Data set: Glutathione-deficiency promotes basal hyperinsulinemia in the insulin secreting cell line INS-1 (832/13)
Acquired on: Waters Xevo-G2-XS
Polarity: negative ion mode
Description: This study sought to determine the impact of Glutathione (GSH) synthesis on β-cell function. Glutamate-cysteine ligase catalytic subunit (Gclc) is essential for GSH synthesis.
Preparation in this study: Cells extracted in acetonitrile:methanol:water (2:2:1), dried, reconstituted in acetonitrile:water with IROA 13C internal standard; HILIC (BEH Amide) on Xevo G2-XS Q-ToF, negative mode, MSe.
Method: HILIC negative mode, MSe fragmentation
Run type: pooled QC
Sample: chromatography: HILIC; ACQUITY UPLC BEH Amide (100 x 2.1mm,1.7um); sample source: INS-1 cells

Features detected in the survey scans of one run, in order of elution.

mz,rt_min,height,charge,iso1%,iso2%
229.082,6.93,8.7e3,-,-,-
425.122,6.93,6.9e3,-,-,-
311.168,6.93,5.4e3,-,-,-
373.099,6.93,4.9e3,-,-,-
635.328,6.93,3.8e3,-,-,-
221.028,6.93,3.4e3,-,-,-
116.070,6.93,3.4e3,-,-,-
178.981,6.93,3.3e3,-,-,-
364.106,6.93,3.2e3,-,-,-
208.934,6.93,2.9e3,-,-,-
363.112,6.93,2.8e3,-,-,-
176.843,6.93,2.5e3,-,-,-
462.178,6.95,4.6e4,-,-,-
94.980,6.95,1.8e4,-,-,-
171.005,6.95,1.3e4,-,-,-
76.968,6.95,6.9e3,-,-,-
1198.582,6.95,3.1e3,3,109,-
426.152,6.95,2.9e3,-,-,-
219.560,6.96,7.0e4,2,14,-
477.190,6.96,3.7e4,-,-,-
334.123,6.96,2.7e4,-,-,-
248.973,6.96,1.4e4,-,-,-
197.567,6.96,8.4e3,-,-,-
476.191,6.96,7.1e3,-,-,-
120.011,6.96,6.3e3,-,-,-
297.153,6.96,2.4e3,-,-,-
496.032,6.98,4.1e4,-,-,-
492.027,6.98,3.5e4,-,-,-
387.045,6.98,2.0e4,-,-,-
562.033,6.98,1.8e4,-,-,-
498.044,6.98,3.8e3,-,-,-
215.072,6.98,3.0e3,-,-,-
1073.502,6.98,2.4e3,2,104,-
252.914,7.00,3.0e4,-,-,-
156.926,7.00,2.6e4,-,-,-
660.001,7.00,2.4e4,-,-,-
176.931,7.00,1.9e4,-,-,-
175.936,7.00,1.3e4,-,-,-
782.054,7.00,1.1e4,-,-,-
134.045,7.00,4.8e3,-,-,-
